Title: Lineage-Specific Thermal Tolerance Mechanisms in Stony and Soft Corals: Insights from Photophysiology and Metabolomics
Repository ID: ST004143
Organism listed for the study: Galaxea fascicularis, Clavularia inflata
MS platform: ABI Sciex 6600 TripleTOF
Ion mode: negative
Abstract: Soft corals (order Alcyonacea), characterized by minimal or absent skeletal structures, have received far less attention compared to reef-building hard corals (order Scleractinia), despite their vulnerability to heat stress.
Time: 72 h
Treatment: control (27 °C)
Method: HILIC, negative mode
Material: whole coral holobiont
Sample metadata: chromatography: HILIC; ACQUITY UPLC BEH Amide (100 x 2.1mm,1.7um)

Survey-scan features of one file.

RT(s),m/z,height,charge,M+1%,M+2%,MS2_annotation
41,858.602,5.9e4,1,55,-,
41,840.571,5.6e4,1,62,-,
41,842.581,5.4e4,1,53,-,
41,832.572,5.0e4,1,46,31,
41,802.548,4.9e4,1,49,61,
41,857.602,4.5e4,-,-,-,
41,810.637,3.6e4,1,44,-,
43,362.134,1.8e5,1,21,4,
43,137.024,5.8e4,-,-,-,
43,228.033,4.8e4,1,13,-,C9H10NO4S-
43,726.543,4.0e4,1,42,12,
43,297.136,4.6e4,1,15,8,
43,574.282,3.7e4,1,32,12,
44,547.261,4.1e4,1,30,35,
45,409.308,1.9e5,1,31,9,
45,644.453,3.3e4,-,-,-,
45,660.484,4.6e4,1,34,-,
45,407.293,4.2e4,1,24,-,
46,331.263,6.5e6,1,23,5,C22H35O2-
46,61.989,1.8e5,-,-,-,
46,422.254,4.2e4,-,-,-,
46,291.162,4.0e4,1,12,-,C14H27O4S-
46,272.076,3.9e4,1,15,-,
47,632.451,1.1e5,1,37,9,
47,371.187,1.0e5,1,17,-,
47,343.156,6.6e4,-,-,-,
47,116.928,3.6e4,-,-,-,
47,305.244,8.4e5,1,18,-,
47,329.247,7.1e5,1,26,-,
47,259.241,1.5e5,1,21,-,
47,428.243,8.9e4,-,-,-,C20H39NNaO5S-
47,309.278,5.6e4,1,15,-,
47,302.271,4.4e4,-,-,-,
48,303.233,1.1e7,1,19,-,
48,307.262,2.5e5,1,20,-,
48,301.216,3.1e6,1,21,-,
48,327.232,2.0e6,1,23,-,C22H31O2-
48,281.247,1.6e6,1,19,-,
48,283.260,9.4e5,1,20,-,
48,279.232,8.2e5,1,20,-,
48,277.216,4.4e5,1,21,-,C16H30NaO2-
48,357.171,1.3e5,1,18,7,
48,258.229,3.3e4,-,-,-,
49,255.232,4.6e6,1,16,-,
49,253.216,4.4e6,1,14,-,
49,275.201,1.4e6,1,20,-,
49,392.143,1.1e5,-,-,-,
50,251.200,1.7e5,1,21,-,
50,254.065,1.5e5,1,11,-,
50,406.260,7.5e4,1,24,6,
50,249.183,4.5e4,-,-,-,
50,208.024,3.4e4,1,8,-,
50,227.201,2.1e6,1,15,-,
50,225.185,4.1e5,1,16,-,
50,345.241,1.7e5,1,23,-,
50,901.436,4.2e4,-,-,-,
50,856.448,3.9e4,-,-,-,
50,903.440,3.8e4,-,-,-,
51,849.403,1.6e6,1,47,61,
51,875.419,1.0e6,1,52,72,
51,847.395,8.0e5,1,49,-,
51,873.410,4.1e5,1,52,-,
51,827.417,2.5e5,1,32,-,
51,317.210,1.7e5,1,21,-,C20H29O3-
51,829.435,1.5e5,-,-,-,
51,825.402,1.3e5,1,48,-,
51,830.461,1.3e5,-,-,-,
51,831.461,1.2e5,-,-,-,
51,349.235,8.2e4,1,18,-,
51,855.516,6.1e4,-,-,-,
51,833.467,5.0e4,-,-,-,
51,511.286,3.5e4,-,-,-,
51,767.467,3.5e4,1,56,-,
51,828.487,3.4e4,-,-,-,
52,807.454,8.9e4,1,57,-,
52,805.441,6.4e4,-,-,-,
52,823.391,5.6e4,1,39,-,
52,273.185,4.9e4,1,19,-,
52,336.006,4.9e4,1,14,101,
52,803.426,4.7e4,1,49,-,
52,341.210,3.8e4,1,23,-,
52,240.050,6.0e4,1,10,-,
52,380.032,4.3e4,1,11,96,
52,366.193,3.9e4,1,19,-,
52,456.073,3.4e4,1,18,87,
53,80.917,1.3e6,-,-,-,
53,413.288,1.3e6,1,26,4,
53,78.919,1.2e6,-,-,-,
53,325.200,1.5e5,1,18,-,C18H29O5-
53,493.212,8.1e4,1,24,105,
53,589.196,6.8e4,1,28,-,
54,397.293,3.4e4,1,18,-,
55,591.205,1.4e5,1,31,-,
55,347.256,9.2e4,1,20,-,
55,491.062,6.6e4,-,-,-,
55,315.194,4.1e4,1,19,-,
55,493.061,7.2e4,1,18,4,
56,844.480,3.7e4,1,79,-,
57,385.257,2.6e5,1,23,-,
57,846.490,1.2e5,1,50,89,
